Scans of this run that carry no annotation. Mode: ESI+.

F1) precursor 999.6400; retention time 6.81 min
163.148 (10), 173.132 (20), 175.149 (14), 185.132 (17), 187.149 (51), 189.164 (20), 191.144 (23), 191.180 (32), 199.149 (11), 201.164 (53), 203.146 (11), 203.180 (30), 235.134 (66), 247.171 (14), 391.302 (48), 392.306 (12), 409.312 (20), 411.327 (12), 419.294 (21), 435.290 (25), 437.307 (100), 438.311 (31), 439.322 (19), 451.288 (10), 453.301 (33), 455.314 (33), 481.298 (47), 482.306 (11)

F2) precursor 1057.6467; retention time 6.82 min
119.086 (32), 155.072 (41), 184.076 (100), 199.089 (30), 203.176 (36), 221.153 (37), 313.284 (39), 335.262 (28), 405.293 (42), 423.281 (52), 435.289 (29), 455.308 (31), 497.337 (31), 501.358 (65), 502.219 (28), 502.356 (28), 539.309 (57), 541.316 (53), 595.248 (28), 601.260 (56), 637.267 (36), 722.465 (30)

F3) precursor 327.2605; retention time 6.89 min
79.055 (11), 81.070 (12), 91.053 (33), 92.059 (6), 93.068 (49), 94.072 (13), 95.086 (100), 97.063 (8), 105.066 (12), 107.085 (59), 109.028 (6), 109.072 (7), 109.101 (34), 119.085 (9), 121.100 (34), 123.117 (8), 133.104 (11), 135.115 (43), 148.119 (5), 161.134 (8), 175.147 (6), 177.136 (6), 208.200 (6)

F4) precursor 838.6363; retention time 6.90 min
107.087 (12), 109.098 (8), 114.094 (19), 121.102 (11), 126.125 (14), 133.103 (8), 135.115 (8), 145.104 (10), 147.118 (23), 149.135 (8), 159.117 (10), 161.133 (36), 168.136 (7), 173.136 (7), 175.150 (8), 187.142 (8), 255.213 (100), 256.220 (26), 261.224 (31), 275.211 (7), 349.234 (8), 421.262 (8), 513.321 (8), 695.488 (19), 820.612 (28), 821.609 (23), 822.590 (9), 822.635 (7)

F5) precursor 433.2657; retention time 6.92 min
79.057 (12), 109.096 (12), 121.103 (24), 145.098 (20), 147.120 (17), 149.097 (12), 159.120 (16), 161.130 (27), 165.090 (92), 177.099 (12), 185.132 (37), 229.197 (13), 231.139 (12), 233.154 (17), 241.194 (17), 255.210 (31), 257.229 (13), 267.210 (14), 273.219 (35), 295.156 (14), 321.139 (13), 331.224 (100), 332.231 (33), 355.222 (37), 361.277 (12), 373.239 (34), 379.291 (13), 413.310 (16)

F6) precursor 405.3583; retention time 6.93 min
91.053 (6), 96.047 (5), 109.105 (10), 111.968 (5), 122.058 (8), 131.081 (7), 135.116 (7), 136.076 (7), 148.074 (7), 149.133 (6), 185.133 (5), 188.129 (6), 213.160 (9), 225.040 (6), 279.159 (6), 318.287 (10), 327.158 (7), 328.263 (7), 328.283 (8), 337.205 (6), 367.211 (9), 369.317 (8), 370.312 (100), 371.249 (5), 371.321 (31), 372.326 (10), 387.342 (9), 388.346 (7)

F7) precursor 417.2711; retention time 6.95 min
113.059 (7), 121.101 (6), 125.020 (11), 131.080 (9), 133.101 (14), 135.117 (10), 145.102 (8), 156.077 (8), 157.101 (6), 193.123 (8), 212.078 (6), 223.048 (7), 242.135 (9), 254.105 (6), 255.113 (8), 256.131 (7), 268.123 (6), 269.129 (7), 273.221 (8), 282.146 (6), 296.160 (9), 315.230 (100), 316.233 (20), 324.157 (10), 340.181 (12), 340.232 (8), 357.243 (16), 415.290 (11)

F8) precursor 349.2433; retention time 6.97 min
81.067 (7), 91.053 (9), 96.997 (7), 98.976 (100), 102.971 (10), 105.070 (6), 116.985 (26), 120.980 (11), 134.997 (35), 153.006 (7), 161.055 (6), 176.062 (6), 177.007 (9), 265.150 (23), 265.941 (7), 275.881 (7), 284.164 (8), 287.174 (7), 288.175 (7), 304.179 (7), 305.178 (27), 306.185 (14), 307.168 (29), 308.164 (9), 323.193 (16), 326.177 (7), 347.193 (10)

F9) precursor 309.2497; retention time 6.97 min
77.038 (12), 79.053 (15), 81.068 (20), 91.054 (62), 92.055 (4), 93.069 (73), 94.072 (3), 95.085 (100), 96.088 (12), 97.064 (4), 103.039 (4), 105.068 (35), 107.085 (47), 108.061 (3), 108.087 (5), 109.101 (41), 111.079 (6), 119.086 (22), 121.101 (32), 123.117 (7), 131.083 (3), 133.101 (13), 135.117 (10), 136.121 (4), 145.102 (5), 147.115 (9), 161.131 (3), 249.219 (3)

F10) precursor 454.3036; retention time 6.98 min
98.984 (3), 155.011 (4), 173.023 (2), 239.238 (4), 282.280 (21), 283.284 (3), 313.275 (100), 314.278 (19), 315.280 (3)

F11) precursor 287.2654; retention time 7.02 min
81.071 (12), 83.087 (7), 91.054 (19), 92.058 (7), 93.069 (43), 94.073 (8), 95.085 (100), 97.067 (17), 99.085 (5), 105.061 (6), 107.085 (36), 109.101 (65), 121.100 (52), 123.118 (13), 135.116 (31), 136.931 (11), 137.130 (7), 139.117 (6), 144.894 (5), 149.134 (16), 177.094 (6), 227.120 (8), 233.227 (6), 251.238 (10)

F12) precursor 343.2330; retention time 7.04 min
95.086 (25), 109.103 (26), 129.066 (27), 135.116 (30), 143.003 (20), 167.088 (23), 168.091 (25), 179.084 (44), 187.127 (20), 223.075 (100), 240.239 (26), 251.068 (40), 284.295 (37), 298.310 (51)

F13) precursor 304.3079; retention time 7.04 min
91.054 (85), 92.055 (5), 93.069 (15), 95.084 (12), 105.071 (19), 107.088 (5), 109.098 (6), 119.087 (20), 121.102 (21), 123.115 (5), 131.087 (8), 133.100 (16), 134.105 (6), 145.102 (13), 147.119 (21), 157.102 (4), 159.121 (11), 161.132 (18), 173.132 (15), 175.145 (4), 180.103 (8), 187.149 (10), 193.125 (5), 212.238 (100), 213.241 (26), 229.195 (13), 247.169 (5), 267.211 (5)

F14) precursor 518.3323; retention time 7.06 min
86.098 (3), 104.106 (27), 146.982 (16), 184.074 (6), 198.969 (2), 216.980 (2), 313.275 (26), 314.281 (4), 415.230 (3), 459.251 (100), 460.253 (18), 461.264 (4), 478.330 (4), 479.337 (2), 518.325 (10)

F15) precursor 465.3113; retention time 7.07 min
95.085 (4), 104.108 (6), 105.069 (4), 107.084 (4), 109.101 (8), 121.106 (4), 133.100 (7), 145.100 (3), 149.097 (75), 150.100 (7), 155.011 (4), 159.117 (4), 161.130 (4), 174.106 (5), 175.116 (12), 184.074 (12), 189.128 (100), 190.132 (17), 203.142 (16), 204.146 (4), 214.172 (4), 216.978 (4), 228.984 (4), 241.194 (4), 331.222 (4), 367.339 (6), 411.371 (9), 412.366 (5)

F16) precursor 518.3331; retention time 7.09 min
104.107 (40), 146.982 (28), 184.075 (5), 216.981 (3), 313.275 (27), 314.281 (6), 415.224 (3), 459.250 (100), 460.254 (24), 461.258 (3), 478.328 (4), 518.326 (7)

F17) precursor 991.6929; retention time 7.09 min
104.107 (11), 184.074 (26), 185.076 (2), 478.331 (6), 496.341 (100), 497.345 (26), 498.347 (4), 518.323 (3)

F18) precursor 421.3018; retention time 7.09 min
86.094 (12), 110.069 (38), 113.000 (12), 121.104 (13), 128.072 (32), 135.086 (12), 146.082 (66), 147.083 (15), 149.091 (12), 151.068 (13), 152.078 (17), 156.068 (12), 165.089 (100), 177.095 (21), 191.114 (29), 205.123 (22), 208.174 (15), 295.145 (13), 330.283 (17), 361.278 (17), 384.326 (16), 385.344 (15), 386.338 (54), 387.362 (21), 403.293 (15), 403.372 (44), 404.376 (23), 419.281 (30)

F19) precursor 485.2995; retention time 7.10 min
95.085 (3), 98.985 (8), 109.101 (2), 123.115 (2), 155.010 (10), 173.023 (5), 239.236 (5), 257.249 (3), 313.275 (100), 314.278 (20), 315.283 (3)

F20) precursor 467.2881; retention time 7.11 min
95.086 (3), 98.982 (9), 109.101 (4), 111.115 (3), 121.102 (5), 133.101 (4), 137.006 (4), 137.136 (3), 145.101 (4), 149.097 (100), 149.130 (5), 150.100 (18), 155.010 (36), 159.118 (4), 161.127 (3), 174.108 (6), 175.113 (20), 176.115 (7), 184.074 (4), 187.143 (10), 189.128 (100), 190.132 (22), 203.147 (18), 204.145 (4), 211.035 (4), 313.277 (26), 314.279 (5), 411.364 (7)

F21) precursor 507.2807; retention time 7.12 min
100.075 (7), 104.108 (3), 125.005 (3), 147.085 (4), 175.152 (3), 176.994 (29), 177.994 (3), 184.075 (19), 190.964 (5), 195.004 (100), 196.007 (7), 228.984 (6), 257.249 (3), 269.042 (14), 270.039 (4), 313.276 (63), 314.282 (7), 352.187 (3), 353.265 (3), 415.221 (10), 415.263 (3), 433.235 (6), 434.237 (5), 449.192 (4), 467.205 (3), 475.216 (3), 489.257 (9), 496.343 (3)

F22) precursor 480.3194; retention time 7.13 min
93.069 (4), 95.085 (3), 98.984 (4), 107.085 (4), 109.102 (6), 121.100 (4), 135.116 (11), 137.097 (6), 144.085 (4), 149.133 (3), 155.006 (4), 163.144 (3), 164.086 (4), 165.091 (89), 166.093 (9), 187.112 (5), 189.128 (6), 203.181 (3), 205.122 (4), 223.110 (3), 247.245 (8), 265.252 (8), 308.290 (6), 309.303 (3), 313.285 (4), 333.175 (3), 339.292 (100), 340.293 (19)

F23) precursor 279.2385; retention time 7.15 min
79.053 (9), 81.069 (19), 91.053 (13), 93.069 (30), 95.084 (100), 96.089 (5), 105.067 (9), 107.086 (29), 109.099 (28), 110.106 (7), 119.085 (11), 121.101 (12), 123.116 (11), 131.085 (32), 132.089 (7), 133.103 (7), 135.078 (6), 135.117 (16), 137.132 (6), 145.098 (9), 147.115 (7), 149.096 (7), 149.133 (7), 159.118 (14), 163.150 (6), 173.131 (13), 177.129 (6), 279.236 (5)

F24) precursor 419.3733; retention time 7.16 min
84.080 (11), 122.061 (10), 136.078 (8), 147.116 (7), 150.089 (9), 165.092 (12), 166.125 (8), 178.121 (8), 190.120 (12), 218.152 (13), 220.171 (8), 248.203 (7), 300.268 (9), 317.178 (11), 328.265 (19), 335.194 (48), 336.198 (7), 353.201 (28), 354.214 (9), 356.332 (9), 383.343 (12), 384.328 (100), 385.332 (29), 386.343 (12), 400.341 (8), 401.353 (67), 402.355 (33), 417.263 (22)

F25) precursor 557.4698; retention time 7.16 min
105.068 (35), 119.084 (46), 123.116 (27), 131.083 (29), 133.099 (37), 145.099 (26), 147.116 (39), 149.133 (34), 159.116 (35), 161.132 (74), 173.135 (42), 175.149 (100), 187.149 (36), 189.165 (37), 197.132 (29), 199.147 (30), 201.163 (57), 215.179 (28), 231.211 (40), 265.218 (27), 279.233 (36), 303.232 (33), 317.247 (31), 345.284 (31), 387.326 (27), 415.358 (25), 521.437 (81), 539.450 (59)

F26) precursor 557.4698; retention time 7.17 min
95.084 (56), 105.069 (47), 119.085 (100), 121.100 (47), 131.085 (82), 143.085 (46), 145.102 (61), 147.116 (69), 159.115 (55), 161.134 (84), 173.132 (63), 175.147 (88), 187.147 (47), 189.160 (55), 199.148 (36), 201.165 (59), 211.150 (45), 217.195 (41), 231.212 (48), 247.172 (41), 279.236 (40), 303.229 (84), 317.249 (72), 345.278 (47), 401.345 (51), 415.359 (40), 521.436 (88), 539.444 (61)

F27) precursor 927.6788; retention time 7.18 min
317.180 (12), 335.192 (88), 336.194 (17), 337.194 (3), 353.201 (100), 354.206 (21), 355.204 (3), 358.208 (3), 371.212 (22), 372.217 (3), 376.218 (2), 595.404 (30), 596.407 (14), 597.417 (2), 613.416 (20), 614.420 (5), 615.432 (2), 631.426 (10), 632.432 (6)

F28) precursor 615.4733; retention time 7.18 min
301.214 (23), 302.217 (5), 319.225 (100), 320.230 (22), 321.233 (3), 335.189 (3), 337.224 (3), 353.201 (3)

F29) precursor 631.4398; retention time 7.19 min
317.180 (19), 318.195 (2), 319.229 (2), 335.125 (2), 335.191 (100), 336.196 (18), 337.198 (5), 337.236 (3), 351.168 (3), 353.202 (73), 354.205 (15), 355.204 (2), 358.209 (3), 371.207 (2)

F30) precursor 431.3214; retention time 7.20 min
106.050 (28), 116.035 (13), 121.101 (11), 135.115 (5), 145.060 (100), 145.101 (5), 149.096 (14), 159.118 (8), 163.072 (7), 163.148 (5), 173.133 (7), 185.135 (5), 233.227 (17), 234.227 (5), 251.239 (15), 280.265 (44), 281.272 (6), 298.275 (8), 326.273 (8), 328.159 (5), 331.224 (20), 332.232 (4), 355.226 (10), 373.239 (18), 395.293 (9), 396.289 (5), 397.308 (5), 413.300 (7)

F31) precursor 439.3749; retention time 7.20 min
107.083 (10), 112.087 (24), 114.098 (11), 115.087 (25), 116.070 (39), 118.088 (12), 121.103 (14), 135.117 (12), 142.084 (11), 158.094 (100), 159.076 (11), 160.099 (17), 161.132 (15), 174.107 (12), 175.119 (88), 176.119 (13), 187.157 (11), 190.170 (11), 203.178 (23), 205.195 (9), 241.107 (11), 317.178 (9), 318.183 (12), 335.193 (13), 380.320 (44), 381.320 (22), 422.341 (38), 423.323 (12)

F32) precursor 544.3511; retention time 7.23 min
95.083 (5), 107.085 (8), 121.099 (6), 136.119 (5), 146.980 (100), 150.111 (5), 154.049 (5), 166.089 (5), 181.033 (5), 184.074 (10), 188.009 (7), 221.045 (5), 240.105 (7), 321.211 (5), 335.191 (11), 339.292 (73), 340.293 (19), 364.270 (5), 484.355 (5), 485.267 (41), 486.275 (11), 487.267 (8), 541.366 (5)

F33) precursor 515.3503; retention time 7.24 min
95.085 (5), 104.112 (5), 106.078 (5), 109.096 (5), 115.040 (5), 144.087 (5), 147.118 (5), 183.158 (5), 189.166 (8), 193.037 (5), 197.084 (7), 229.122 (6), 247.099 (5), 287.111 (6), 327.289 (10), 353.197 (6), 479.312 (6), 497.327 (100), 498.331 (41), 499.324 (10), 513.317 (6)

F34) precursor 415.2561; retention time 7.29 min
95.085 (6), 107.083 (9), 109.099 (13), 110.110 (5), 119.083 (5), 121.102 (5), 147.115 (11), 161.131 (6), 165.088 (5), 173.131 (8), 175.109 (7), 182.994 (5), 183.031 (5), 187.151 (8), 189.117 (5), 199.149 (9), 201.162 (7), 243.213 (11), 259.120 (5), 313.215 (100), 314.217 (23), 326.853 (5), 329.155 (5), 337.219 (11), 355.227 (14), 359.223 (6), 398.170 (5), 413.335 (7)

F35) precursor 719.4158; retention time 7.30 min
93.051 (9), 109.100 (13), 121.100 (10), 127.040 (8), 129.097 (8), 144.045 (12), 185.042 (12), 243.078 (9), 251.119 (10), 285.109 (9), 307.225 (18), 335.219 (9), 362.233 (8), 393.266 (38), 394.265 (17), 395.276 (13), 397.287 (8), 419.278 (17), 449.322 (8), 469.206 (71), 469.289 (10), 470.218 (12), 491.262 (100), 492.263 (33), 493.275 (9)

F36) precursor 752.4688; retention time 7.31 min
162.022 (13), 165.091 (32), 166.093 (3), 179.048 (48), 180.051 (4), 233.059 (13), 234.062 (3), 245.061 (3), 291.068 (5), 308.092 (100), 309.095 (10), 310.091 (6), 427.357 (6), 428.359 (3)

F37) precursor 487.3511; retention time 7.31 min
109.100 (14), 121.099 (22), 122.067 (16), 133.096 (14), 135.113 (26), 145.102 (42), 148.003 (100), 159.116 (16), 161.132 (17), 173.133 (31), 175.147 (31), 177.164 (40), 178.167 (30), 187.148 (26), 188.146 (14), 189.164 (18), 190.170 (25), 196.061 (51), 203.188 (17), 229.190 (14), 254.064 (14), 273.148 (14), 274.157 (20), 291.168 (26), 313.270 (40), 337.273 (86), 338.267 (17), 472.305 (17)

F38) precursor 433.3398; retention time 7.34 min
95.086 (15), 105.071 (15), 106.050 (12), 107.084 (13), 123.082 (13), 137.060 (16), 145.061 (30), 145.103 (19), 147.115 (31), 157.098 (13), 159.115 (19), 161.134 (48), 173.130 (12), 177.167 (13), 187.150 (16), 189.166 (32), 201.161 (12), 213.167 (21), 253.198 (16), 255.214 (16), 271.204 (21), 273.223 (76), 283.244 (48), 289.215 (100), 290.221 (13), 301.251 (39), 302.261 (13), 305.136 (27)

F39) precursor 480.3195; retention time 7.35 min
95.083 (3), 98.983 (2), 121.099 (4), 135.115 (4), 155.010 (3), 165.091 (28), 166.096 (3), 173.020 (3), 205.126 (3), 216.066 (3), 265.256 (4), 308.296 (25), 309.296 (5), 339.290 (100), 340.294 (22), 341.297 (3)

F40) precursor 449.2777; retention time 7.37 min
81.069 (4), 93.075 (3), 95.085 (9), 105.069 (6), 107.086 (4), 109.100 (15), 112.999 (29), 121.101 (4), 123.115 (5), 135.116 (7), 136.035 (5), 149.095 (3), 149.127 (5), 153.037 (4), 161.133 (8), 168.097 (3), 169.025 (25), 178.050 (12), 187.034 (5), 189.130 (5), 190.963 (3), 196.064 (8), 197.062 (5), 245.226 (5), 263.238 (11), 337.274 (100), 338.281 (16), 401.169 (4)

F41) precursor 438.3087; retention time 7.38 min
155.008 (4), 158.086 (3), 266.284 (100), 267.291 (17), 284.295 (27), 285.302 (6), 364.262 (6), 420.285 (3)

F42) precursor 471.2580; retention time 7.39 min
98.983 (43), 107.082 (9), 109.097 (3), 133.104 (4), 134.100 (3), 134.978 (6), 137.136 (3), 155.010 (100), 156.012 (4), 157.103 (4), 161.093 (3), 161.126 (3), 165.092 (4), 173.019 (8), 189.162 (10), 193.156 (7), 196.057 (13), 201.164 (7), 205.159 (6), 209.015 (4), 219.166 (3), 229.054 (4), 266.276 (3), 337.282 (12), 338.280 (4), 375.224 (3), 407.319 (3), 471.253 (6)

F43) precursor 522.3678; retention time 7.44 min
86.096 (2), 104.106 (15), 124.999 (5), 184.073 (100), 185.076 (5), 258.111 (3), 339.290 (4), 504.346 (4)

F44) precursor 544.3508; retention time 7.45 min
104.106 (30), 146.981 (17), 184.074 (3), 339.290 (18), 340.294 (4), 441.238 (2), 485.265 (100), 486.268 (27), 487.269 (4), 504.346 (3)

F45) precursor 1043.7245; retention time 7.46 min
104.106 (9), 184.073 (20), 504.346 (5), 522.356 (100), 523.359 (26), 524.362 (5)

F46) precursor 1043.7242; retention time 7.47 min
104.106 (10), 184.073 (23), 504.346 (5), 522.355 (100), 523.359 (26), 524.362 (4)

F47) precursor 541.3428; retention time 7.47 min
86.096 (3), 104.106 (37), 144.080 (17), 146.981 (16), 184.073 (6), 216.977 (3), 240.099 (4), 339.219 (3), 339.289 (21), 340.293 (3), 379.314 (4), 441.238 (3), 475.212 (5), 485.265 (100), 486.268 (5), 504.277 (3), 504.346 (10), 505.349 (3)

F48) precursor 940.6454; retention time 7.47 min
104.106 (20), 105.110 (2), 184.073 (7), 485.264 (53), 486.269 (11), 504.343 (2), 522.355 (21), 523.359 (5), 544.338 (100), 545.340 (26), 546.343 (6)

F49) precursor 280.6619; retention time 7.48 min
86.097 (7), 98.984 (7), 104.107 (43), 112.990 (22), 118.919 (5), 124.998 (23), 131.000 (12), 136.930 (20), 149.011 (8), 154.942 (14), 162.947 (14), 163.016 (6), 167.022 (8), 172.954 (25), 180.960 (9), 184.042 (5), 184.073 (100), 185.074 (9), 190.963 (52), 192.954 (10), 198.966 (28), 208.977 (4), 214.961 (4), 216.979 (60), 228.980 (26), 240.100 (5), 246.991 (5), 258.041 (5)

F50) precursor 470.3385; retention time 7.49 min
85.027 (100), 91.053 (12), 98.984 (21), 105.068 (29), 117.068 (16), 119.085 (29), 121.100 (12), 129.070 (12), 131.086 (22), 133.101 (13), 141.070 (13), 143.084 (12), 144.099 (31), 145.102 (12), 147.115 (10), 155.008 (27), 159.117 (12), 169.100 (14), 171.116 (12), 173.134 (10), 175.151 (13), 183.066 (26), 184.080 (10), 185.129 (18), 189.162 (9), 327.286 (9), 411.247 (16), 425.347 (8)

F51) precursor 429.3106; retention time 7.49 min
107.083 (15), 109.063 (14), 147.118 (13), 157.099 (10), 165.125 (17), 171.118 (12), 173.095 (23), 181.120 (13), 183.117 (11), 185.133 (22), 187.148 (12), 189.127 (12), 191.143 (11), 193.120 (10), 211.151 (12), 217.159 (10), 225.163 (11), 229.159 (32), 267.175 (48), 279.211 (10), 285.185 (31), 295.207 (21), 297.223 (12), 315.230 (20), 393.278 (33), 394.283 (11), 411.290 (100), 412.293 (23)

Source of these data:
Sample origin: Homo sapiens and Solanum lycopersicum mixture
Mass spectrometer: maXis
Preparation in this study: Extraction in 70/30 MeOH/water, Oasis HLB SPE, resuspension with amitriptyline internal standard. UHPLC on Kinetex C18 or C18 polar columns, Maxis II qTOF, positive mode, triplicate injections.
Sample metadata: serum percent: 0; material: mixture of human serum (NIST SRM 1950), human fecal extracts and tomato seedling extract; extract: 70/30 methanol/water, SPE Oasis HLB
Data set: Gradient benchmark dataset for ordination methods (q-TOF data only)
